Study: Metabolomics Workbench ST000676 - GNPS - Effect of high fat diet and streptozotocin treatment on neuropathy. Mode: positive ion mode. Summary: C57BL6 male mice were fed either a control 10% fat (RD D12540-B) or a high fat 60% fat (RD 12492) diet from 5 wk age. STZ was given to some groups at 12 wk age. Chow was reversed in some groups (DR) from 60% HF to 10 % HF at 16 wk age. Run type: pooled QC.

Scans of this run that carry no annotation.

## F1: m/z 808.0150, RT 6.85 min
{184.073, 50}
{185.074, 5}
{603.532, 3}
{625.519, 12}
{749.510, 17}
{786.601, 86}
{787.605, 100}
{788.611, 25}

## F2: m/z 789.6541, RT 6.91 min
{124.999, 3}
{184.073, 100}
{185.076, 55}
{186.078, 42}
{187.080, 6}
{787.090, 11}

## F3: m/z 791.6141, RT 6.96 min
{184.073, 8}
{185.076, 2}
{186.076, 3}
{625.513, 1}
{629.584, 1}
{650.517, 6}
{737.502, 1}
{748.499, 4}
{774.606, 15}
{775.599, 2}
{786.604, 15}
{787.612, 1}
{788.617, 1}
{791.613, 100}

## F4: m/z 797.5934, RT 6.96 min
{184.073, 47}
{185.078, 3}
{603.538, 3}
{608.570, 18}
{614.523, 8}
{625.518, 9}
{628.536, 6}
{738.515, 13}
{749.509, 13}
{786.605, 100}
{787.604, 4}

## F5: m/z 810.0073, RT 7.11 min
{184.073, 89}
{601.510, 5}
{626.523, 12}
{651.527, 11}
{725.508, 15}
{750.517, 11}
{762.601, 9}
{763.608, 9}
{764.613, 7}
{775.523, 9}
{776.535, 5}
{784.585, 100}
{785.585, 56}
{807.635, 5}

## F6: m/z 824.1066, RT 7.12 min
{184.073, 100}
{185.076, 2}
{765.608, 2}
{812.617, 9}
{813.622, 9}
{821.987, 4}
{824.098, 4}

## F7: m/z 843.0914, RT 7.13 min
{184.073, 32}
{659.560, 6}
{680.611, 4}
{783.526, 10}
{784.538, 10}
{784.571, 7}
{785.601, 8}
{785.647, 4}
{786.606, 100}
{787.580, 4}
{787.606, 10}
{834.611, 5}
{838.628, 5}
{843.091, 4}

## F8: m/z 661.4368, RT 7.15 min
{301.151, 1}
{383.336, 1}
{417.212, 1}
{437.184, 4}
{493.244, 3}
{493.263, 9}
{549.311, 20}
{605.378, 22}
{661.436, 100}

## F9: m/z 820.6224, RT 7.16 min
{184.073, 17}
{762.602, 100}
{820.629, 77}

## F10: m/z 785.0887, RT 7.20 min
{146.982, 2}
{184.073, 100}
{579.535, 3}
{580.540, 3}
{601.517, 7}
{602.520, 5}
{725.508, 11}
{726.517, 10}
{762.604, 3}
{767.630, 2}
{767.655, 3}
{783.157, 2}
{785.087, 2}

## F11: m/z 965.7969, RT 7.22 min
{413.266, 14}
{414.267, 8}
{574.517, 45}
{575.521, 66}
{689.548, 3}
{690.055, 2}
{965.799, 100}

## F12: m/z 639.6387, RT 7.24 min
{88.114, 27}
{264.269, 7}
{336.182, 5}
{510.185, 7}
{516.523, 6}
{534.521, 14}
{534.541, 9}
{552.527, 2}
{552.550, 7}
{566.247, 6}
{622.312, 36}
{622.392, 3}
{622.425, 2}
{639.639, 100}

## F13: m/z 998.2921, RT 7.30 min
{266.999, 1}
{281.052, 4}
{297.084, 1}
{341.021, 4}
{355.072, 13}
{371.102, 18}
{429.092, 11}
{445.123, 11}
{503.111, 6}
{519.140, 2}
{579.537, 3}
{720.559, 4}
{963.260, 11}
{998.292, 100}

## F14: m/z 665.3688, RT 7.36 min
{215.144, 7}
{241.061, 4}
{259.075, 4}
{271.204, 8}
{279.117, 6}
{297.126, 5}
{335.175, 6}
{361.094, 4}
{511.203, 8}
{549.262, 4}
{567.264, 46}
{605.315, 35}
{623.328, 100}
{665.374, 40}

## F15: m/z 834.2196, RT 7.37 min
{184.074, 30}
{223.061, 3}
{281.051, 4}
{341.017, 6}
{355.072, 17}
{371.103, 25}
{429.086, 9}
{445.120, 13}
{650.586, 9}
{651.520, 2}
{651.590, 11}
{774.582, 11}
{775.577, 23}
{834.221, 100}

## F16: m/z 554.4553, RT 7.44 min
{147.120, 4}
{175.144, 3}
{193.197, 3}
{215.178, 3}
{233.224, 3}
{259.242, 3}
{265.271, 6}
{266.273, 3}
{273.253, 2}
{369.352, 100}
{536.534, 20}
{536.561, 3}
{537.431, 5}
{554.458, 36}

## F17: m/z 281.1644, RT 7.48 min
{122.032, 5}
{123.033, 4}
{149.023, 52}
{150.027, 70}
{151.028, 100}
{205.091, 2}
{206.092, 9}
{207.091, 22}
{281.166, 31}

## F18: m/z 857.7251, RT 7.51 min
{184.074, 14}
{674.523, 4}
{797.651, 3}
{798.511, 3}
{799.667, 100}
{857.714, 29}

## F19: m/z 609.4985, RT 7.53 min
{59.063, 10}
{282.280, 5}
{310.311, 3}
{325.322, 2}
{326.300, 1}
{343.332, 2}
{353.358, 2}
{355.077, 1}
{371.372, 4}
{549.453, 1}
{574.507, 2}
{591.579, 3}
{592.542, 3}
{609.501, 100}

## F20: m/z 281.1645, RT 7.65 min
{121.030, 4}
{122.033, 4}
{123.034, 3}
{149.022, 57}
{150.027, 82}
{151.028, 100}
{205.084, 5}
{206.090, 9}
{207.091, 18}
{281.167, 24}

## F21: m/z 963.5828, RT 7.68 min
{301.140, 4}
{685.437, 100}
{835.688, 3}
{859.663, 2}
{963.595, 62}

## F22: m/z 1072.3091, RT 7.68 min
{266.999, 1}
{281.050, 4}
{297.083, 1}
{341.019, 4}
{355.070, 16}
{371.102, 18}
{429.090, 12}
{445.121, 14}
{503.109, 7}
{519.141, 3}
{577.125, 2}
{1021.246, 1}
{1037.275, 14}
{1072.309, 100}

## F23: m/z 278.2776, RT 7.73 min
{121.029, 4}
{149.023, 100}
{158.012, 5}
{205.085, 13}

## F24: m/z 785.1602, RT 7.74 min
{123.089, 5}
{184.075, 100}
{185.074, 12}
{359.320, 5}
{641.556, 12}
{641.606, 7}
{642.587, 20}
{643.594, 68}
{644.579, 10}
{644.603, 57}
{755.580, 8}
{760.575, 6}
{781.551, 6}
{782.588, 16}

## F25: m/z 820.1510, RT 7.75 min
{184.072, 12}
{604.614, 1}
{606.615, 2}
{640.644, 1}
{760.628, 2}
{760.667, 2}
{761.546, 2}
{761.634, 2}
{762.599, 4}
{762.629, 2}
{790.619, 4}
{804.579, 3}
{805.590, 1}
{820.154, 100}

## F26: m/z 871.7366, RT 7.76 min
{184.073, 11}
{813.686, 100}
{871.736, 28}

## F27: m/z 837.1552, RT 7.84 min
{652.583, 6}
{652.606, 9}
{653.601, 62}
{654.603, 21}
{776.586, 15}
{777.598, 100}
{778.601, 44}
{779.550, 2}
{809.694, 4}
{834.005, 3}
{834.983, 2}
{837.150, 13}

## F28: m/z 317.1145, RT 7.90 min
{59.066, 2}
{86.098, 1}
{88.114, 1}
{256.963, 14}
{258.149, 4}
{258.251, 2}
{300.258, 5}
{317.113, 100}

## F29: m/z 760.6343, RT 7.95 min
{184.073, 55}
{185.076, 3}
{369.354, 3}
{617.570, 3}
{617.590, 5}
{617.613, 3}
{618.587, 11}
{619.597, 100}
{758.157, 3}

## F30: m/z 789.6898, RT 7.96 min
{125.000, 1}
{184.071, 21}
{185.077, 2}
{186.079, 1}
{771.656, 1}
{771.696, 1}
{789.679, 100}

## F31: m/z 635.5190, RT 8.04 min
{59.063, 21}
{427.345, 18}
{427.367, 13}
{428.366, 100}
{429.381, 8}
{431.368, 11}
{448.258, 8}
{487.415, 91}
{488.419, 97}
{503.396, 9}
{546.471, 15}
{546.487, 34}
{579.301, 12}
{618.432, 13}

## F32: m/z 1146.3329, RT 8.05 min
{221.083, 1}
{281.051, 5}
{297.082, 1}
{341.018, 4}
{355.071, 16}
{371.102, 19}
{429.089, 15}
{445.121, 15}
{503.106, 7}
{519.141, 3}
{577.127, 2}
{1095.263, 2}
{1111.295, 20}
{1146.330, 100}

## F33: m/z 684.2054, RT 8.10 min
{147.065, 1}
{207.031, 2}
{221.084, 4}
{267.001, 2}
{281.050, 3}
{295.103, 1}
{341.019, 14}
{355.072, 10}
{400.980, 1}
{429.090, 26}
{445.123, 1}
{489.055, 1}
{563.076, 1}
{684.206, 100}

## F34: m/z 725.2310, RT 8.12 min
{59.062, 9}
{335.124, 18}
{335.137, 6}
{357.226, 4}
{413.253, 3}
{413.266, 14}
{643.530, 100}
{665.455, 4}
{725.239, 73}

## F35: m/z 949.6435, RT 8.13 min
{199.075, 2}
{219.173, 19}
{255.137, 8}
{311.199, 7}
{367.261, 1}
{559.532, 1}
{602.316, 1}
{658.385, 1}
{764.427, 6}
{820.486, 11}
{876.558, 19}
{889.631, 2}
{932.616, 18}
{949.643, 100}

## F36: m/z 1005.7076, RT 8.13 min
{199.076, 1}
{219.174, 8}
{255.140, 7}
{311.202, 14}
{367.264, 2}
{423.321, 3}
{764.436, 2}
{820.494, 8}
{838.703, 1}
{876.552, 13}
{932.620, 25}
{988.643, 1}
{988.758, 1}
{1005.710, 100}

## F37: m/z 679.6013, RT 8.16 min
{59.062, 100}
{292.241, 4}
{413.255, 5}
{581.546, 21}
{602.586, 4}
{602.608, 5}
{603.592, 17}
{619.177, 14}
{661.653, 5}
{662.463, 11}
{662.630, 4}

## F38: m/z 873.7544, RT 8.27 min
{184.074, 13}
{786.601, 11}
{815.701, 100}

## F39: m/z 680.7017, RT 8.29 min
{88.112, 2}
{439.203, 3}
{495.267, 13}
{551.333, 17}
{607.390, 27}
{663.454, 100}
{680.704, 20}

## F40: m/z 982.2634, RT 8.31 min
{223.063, 1}
{267.001, 1}
{281.052, 3}
{297.082, 1}
{341.019, 3}
{355.069, 11}
{371.101, 15}
{429.090, 6}
{445.122, 10}
{503.110, 1}
{519.141, 2}
{982.260, 100}

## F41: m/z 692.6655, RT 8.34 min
{301.141, 31}
{302.146, 20}
{413.267, 77}
{414.269, 100}
{692.669, 15}

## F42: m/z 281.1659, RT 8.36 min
{121.028, 5}
{122.032, 3}
{123.034, 4}
{149.023, 51}
{150.026, 82}
{151.028, 100}
{205.087, 4}
{206.087, 9}
{207.092, 16}
{281.162, 21}

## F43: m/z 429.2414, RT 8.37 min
{149.097, 16}
{163.112, 16}
{165.090, 72}
{175.113, 7}
{177.091, 9}
{191.107, 12}
{205.126, 11}
{219.139, 9}
{233.163, 10}
{303.236, 14}
{373.315, 10}
{383.333, 10}
{401.345, 12}
{429.239, 100}

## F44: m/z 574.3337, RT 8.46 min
{149.022, 47}
{205.085, 38}
{279.160, 100}
{296.183, 4}

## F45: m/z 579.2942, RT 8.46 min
{301.142, 100}
{579.296, 19}

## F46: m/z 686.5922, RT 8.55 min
{113.131, 2}
{149.022, 24}
{167.032, 7}
{205.085, 6}
{261.154, 3}
{279.158, 27}
{385.333, 19}
{391.284, 74}
{408.308, 3}
{651.589, 11}
{651.627, 3}
{669.608, 12}
{686.583, 100}

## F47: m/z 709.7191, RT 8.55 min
{59.063, 1}
{88.112, 20}
{264.276, 3}
{431.237, 1}
{586.611, 1}
{594.516, 1}
{594.550, 1}
{604.604, 11}
{622.618, 6}
{632.640, 1}
{709.717, 100}

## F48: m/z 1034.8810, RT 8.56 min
{413.270, 9}
{644.594, 100}
{1017.826, 3}
{1034.876, 66}

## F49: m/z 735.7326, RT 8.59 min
{59.062, 3}
{88.110, 17}
{184.075, 7}
{262.269, 1}
{264.258, 1}
{345.186, 1}
{630.604, 6}
{630.628, 2}
{648.613, 2}
{648.639, 6}
{700.612, 3}
{735.742, 100}

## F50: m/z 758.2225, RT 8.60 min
{147.065, 2}
{184.071, 1}
{207.030, 1}
{221.084, 4}
{267.000, 1}
{281.051, 15}
{295.103, 1}
{326.967, 1}
{341.019, 8}
{355.070, 5}
{415.038, 6}
{429.089, 10}
{503.109, 14}
{758.224, 100}

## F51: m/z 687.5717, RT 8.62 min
{149.024, 13}
{150.025, 3}
{167.035, 3}
{205.086, 3}
{279.159, 11}
{280.162, 8}
{301.217, 3}
{319.228, 11}
{369.352, 44}
{391.284, 22}
{392.288, 37}
{669.553, 2}
{670.598, 2}
{687.577, 100}

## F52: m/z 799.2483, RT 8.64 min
{59.062, 6}
{149.023, 4}
{150.022, 1}
{167.032, 1}
{184.075, 2}
{279.161, 1}
{280.163, 1}
{391.283, 17}
{392.290, 11}
{409.298, 1}
{737.436, 1}
{739.449, 1}
{799.250, 100}

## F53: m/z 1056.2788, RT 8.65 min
{267.000, 1}
{281.052, 2}
{297.081, 1}
{341.020, 3}
{355.070, 9}
{371.100, 16}
{429.089, 6}
{445.120, 10}
{503.105, 1}
{519.138, 2}
{593.161, 1}
{1056.280, 100}

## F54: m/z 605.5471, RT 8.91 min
{223.046, 1}
{271.206, 1}
{279.113, 3}
{335.175, 2}
{603.377, 1}
{605.544, 100}

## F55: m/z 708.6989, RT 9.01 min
{59.062, 8}
{88.113, 1}
{368.340, 1}
{409.334, 1}
{411.354, 1}
{430.240, 1}
{593.535, 1}
{603.535, 2}
{632.630, 3}
{650.650, 1}
{690.669, 1}
{691.613, 1}
{706.451, 1}
{708.700, 100}

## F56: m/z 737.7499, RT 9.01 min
{59.061, 1}
{88.112, 17}
{179.001, 1}
{264.269, 1}
{432.290, 2}
{579.535, 6}
{632.633, 11}
{650.645, 7}
{684.582, 1}
{702.580, 8}
{720.521, 5}
{720.583, 1}
{720.603, 2}
{737.750, 100}

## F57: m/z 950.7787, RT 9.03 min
{301.141, 2}
{672.627, 100}
{890.855, 3}
{933.737, 2}
{950.767, 99}

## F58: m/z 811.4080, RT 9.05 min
{184.073, 6}
{185.075, 1}
{693.354, 1}
{709.381, 28}
{794.590, 1}
{811.407, 100}

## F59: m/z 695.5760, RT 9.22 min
{327.239, 4}
{369.353, 30}
{579.538, 2}
{580.540, 100}
{695.577, 97}

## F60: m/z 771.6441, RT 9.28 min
{114.091, 18}
{219.176, 9}
{264.268, 10}
{352.214, 38}
{360.353, 10}
{431.287, 48}
{535.529, 8}
{553.550, 11}
{640.629, 52}
{706.454, 17}
{711.568, 100}
{736.510, 8}
{753.577, 26}
{754.513, 9}

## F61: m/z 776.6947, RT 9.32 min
{88.113, 12}
{102.092, 2}
{119.027, 9}
{360.343, 7}
{385.267, 4}
{640.628, 100}
{658.645, 3}
{675.666, 25}
{680.603, 8}
{716.434, 6}
{716.471, 7}
{716.583, 4}
{759.441, 4}
{759.707, 9}

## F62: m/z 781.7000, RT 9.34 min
{598.478, 3}
{641.649, 3}
{680.623, 100}
{746.582, 2}
{746.623, 5}
{746.647, 3}
{763.682, 2}
{764.613, 2}

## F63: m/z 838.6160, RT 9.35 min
{184.070, 2}
{419.246, 5}
{551.507, 2}
{599.501, 2}
{680.616, 4}
{761.501, 12}
{773.532, 6}
{773.585, 2}
{778.588, 73}
{791.518, 3}
{791.550, 9}
{821.612, 2}
{821.657, 2}
{838.619, 100}

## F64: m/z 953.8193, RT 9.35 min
{149.021, 3}
{205.084, 7}
{279.158, 33}
{360.354, 7}
{640.627, 100}
{658.651, 2}
{675.665, 26}

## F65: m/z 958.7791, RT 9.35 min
{301.141, 27}
{680.622, 100}
{958.774, 56}

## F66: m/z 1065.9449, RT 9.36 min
{149.022, 7}
{261.146, 2}
{279.157, 7}
{310.312, 16}
{391.283, 100}
{408.308, 4}
{640.627, 74}
{641.584, 27}
{658.637, 4}
{675.665, 29}
{680.614, 5}
{1048.853, 24}
{1048.889, 25}
{1065.932, 53}

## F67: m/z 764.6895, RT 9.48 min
{102.128, 22}
{343.257, 1}
{369.352, 2}
{413.272, 2}
{579.534, 28}
{616.174, 3}
{617.181, 7}
{618.195, 1}
{663.470, 1}
{682.638, 1}
{702.603, 2}
{729.605, 1}
{729.724, 1}
{764.688, 100}

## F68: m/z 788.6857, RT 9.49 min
{102.128, 7}
{184.073, 18}
{185.076, 2}
{489.391, 4}
{491.409, 6}
{493.424, 2}
{517.432, 3}
{547.464, 2}
{573.490, 9}
{599.509, 1}
{601.514, 7}
{687.571, 1}
{771.645, 1}
{788.682, 100}

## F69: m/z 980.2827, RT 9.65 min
{147.064, 1}
{207.031, 1}
{221.084, 4}
{281.052, 8}
{295.103, 2}
{341.018, 4}
{355.071, 9}
{369.122, 1}
{415.038, 2}
{429.090, 15}
{503.108, 13}
{963.250, 3}
{977.150, 1}
{980.281, 100}

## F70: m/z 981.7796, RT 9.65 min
{221.084, 9}
{281.050, 22}
{282.052, 7}
{341.019, 9}
{355.070, 16}
{356.070, 9}
{357.069, 6}
{429.087, 25}
{430.091, 14}
{431.088, 12}
{503.108, 16}
{504.108, 13}
{505.108, 11}
{981.773, 100}

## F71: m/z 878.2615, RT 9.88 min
{223.066, 14}
{281.050, 17}
{297.077, 7}
{341.024, 15}
{355.071, 59}
{355.100, 5}
{371.100, 64}
{429.097, 23}
{445.122, 21}
{503.105, 7}
{519.154, 4}
{860.768, 4}
{873.699, 23}
{878.255, 100}

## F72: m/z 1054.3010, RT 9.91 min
{207.033, 1}
{221.084, 4}
{281.052, 7}
{295.104, 2}
{341.019, 3}
{355.071, 16}
{369.122, 1}
{415.036, 2}
{429.089, 10}
{503.109, 9}
{577.128, 3}
{1037.275, 5}
{1050.935, 1}
{1054.301, 100}

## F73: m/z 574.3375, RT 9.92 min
{149.023, 57}
{205.085, 45}
{279.160, 100}
{296.188, 3}

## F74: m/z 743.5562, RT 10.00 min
{507.389, 8}
{517.401, 7}
{518.412, 12}
{547.405, 20}
{557.432, 7}
{558.437, 10}
{578.843, 6}
{587.441, 23}
{597.464, 8}
{598.471, 17}
{599.486, 6}
{643.469, 30}
{697.554, 18}
{743.562, 100}

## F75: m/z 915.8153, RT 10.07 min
{88.112, 12}
{355.073, 5}
{578.526, 5}
{601.511, 6}
{602.520, 13}
{602.542, 7}
{603.539, 40}
{604.538, 100}
{616.498, 7}
{898.756, 24}
{912.862, 6}

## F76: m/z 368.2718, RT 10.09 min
{88.112, 100}
{89.116, 47}
{90.120, 9}
{199.965, 6}
{323.305, 2}
{351.239, 2}
{368.270, 45}

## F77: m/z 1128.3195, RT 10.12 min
{221.084, 4}
{281.051, 4}
{295.103, 2}
{341.018, 2}
{355.071, 12}
{369.122, 1}
{415.037, 1}
{429.090, 13}
{503.108, 5}
{577.125, 2}
{651.148, 1}
{1111.292, 5}
{1124.714, 1}
{1128.319, 100}

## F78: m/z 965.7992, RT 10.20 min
{59.063, 3}
{429.372, 23}
{430.378, 10}
{445.370, 8}
{487.420, 1}
{488.432, 13}
{503.429, 2}
{504.428, 2}
{948.758, 1}
{962.724, 1}
{965.807, 100}

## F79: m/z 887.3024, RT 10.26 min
{59.063, 1}
{580.831, 2}
{581.835, 17}
{582.840, 34}
{583.833, 1}
{583.859, 1}
{612.890, 1}
{613.894, 9}
{614.895, 18}
{615.907, 1}
{868.822, 1}
{869.782, 1}
{887.304, 100}

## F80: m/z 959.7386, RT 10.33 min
{877.727, 100}
{901.725, 5}
{959.729, 72}

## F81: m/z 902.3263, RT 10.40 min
{577.516, 4}
{578.523, 7}
{579.529, 12}
{580.530, 10}
{596.867, 3}
{597.864, 44}
{598.874, 4}
{601.519, 4}
{602.524, 4}
{613.890, 24}
{627.530, 3}
{628.528, 4}
{884.768, 5}
{902.325, 100}

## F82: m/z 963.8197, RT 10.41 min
{641.524, 2}
{642.551, 2}
{880.735, 3}
{880.778, 2}
{881.749, 50}
{903.740, 8}
{903.783, 2}
{905.750, 6}
{919.738, 7}
{945.847, 2}
{945.885, 4}
{946.790, 5}
{953.736, 1}
{963.819, 100}

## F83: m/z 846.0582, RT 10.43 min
{369.351, 25}
{473.320, 16}
{547.473, 32}
{548.479, 13}
{549.487, 45}
{573.488, 26}
{575.501, 57}
{577.520, 9}
{588.630, 9}
{758.537, 18}
{758.579, 100}
{785.640, 36}
{785.671, 15}
{827.746, 5}

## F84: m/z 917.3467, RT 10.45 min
{610.928, 3}
{611.880, 26}
{612.885, 96}
{613.891, 75}
{614.896, 18}
{914.421, 4}
{917.346, 100}

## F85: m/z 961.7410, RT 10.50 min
{59.063, 2}
{102.128, 3}
{613.891, 12}
{879.736, 100}
{926.797, 10}
{944.794, 6}
{944.840, 3}

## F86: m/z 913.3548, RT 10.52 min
{591.538, 4}
{592.542, 4}
{607.856, 7}
{608.862, 86}
{609.867, 100}
{610.874, 90}
{611.880, 56}
{612.886, 36}
{613.889, 19}
{614.899, 2}
{894.858, 2}
{895.873, 2}
{905.756, 3}

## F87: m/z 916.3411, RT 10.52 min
{610.876, 7}
{611.880, 51}
{612.887, 49}
{613.893, 23}
{614.897, 3}
{913.420, 1}
{916.341, 100}

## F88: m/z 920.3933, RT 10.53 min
{613.891, 27}
{614.896, 59}
{615.899, 100}
{616.902, 4}

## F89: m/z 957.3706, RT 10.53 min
{59.063, 3}
{603.532, 3}
{650.538, 2}
{652.531, 2}
{674.524, 4}
{675.518, 2}
{921.293, 4}
{957.361, 100}

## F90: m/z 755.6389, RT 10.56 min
{59.062, 33}
{369.353, 32}
{370.361, 10}
{387.230, 4}
{695.325, 5}
{695.560, 12}
{695.592, 9}
{696.571, 33}
{696.593, 10}
{696.605, 3}
{696.621, 3}
{697.565, 3}
{697.587, 3}
{755.639, 100}

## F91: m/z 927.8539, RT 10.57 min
{577.519, 35}
{578.523, 55}
{601.518, 10}
{602.522, 20}
{603.535, 37}
{604.539, 64}
{627.535, 47}
{628.539, 94}
{629.552, 13}
{630.554, 26}
{653.549, 23}
{654.554, 55}
{892.787, 15}
{910.796, 100}
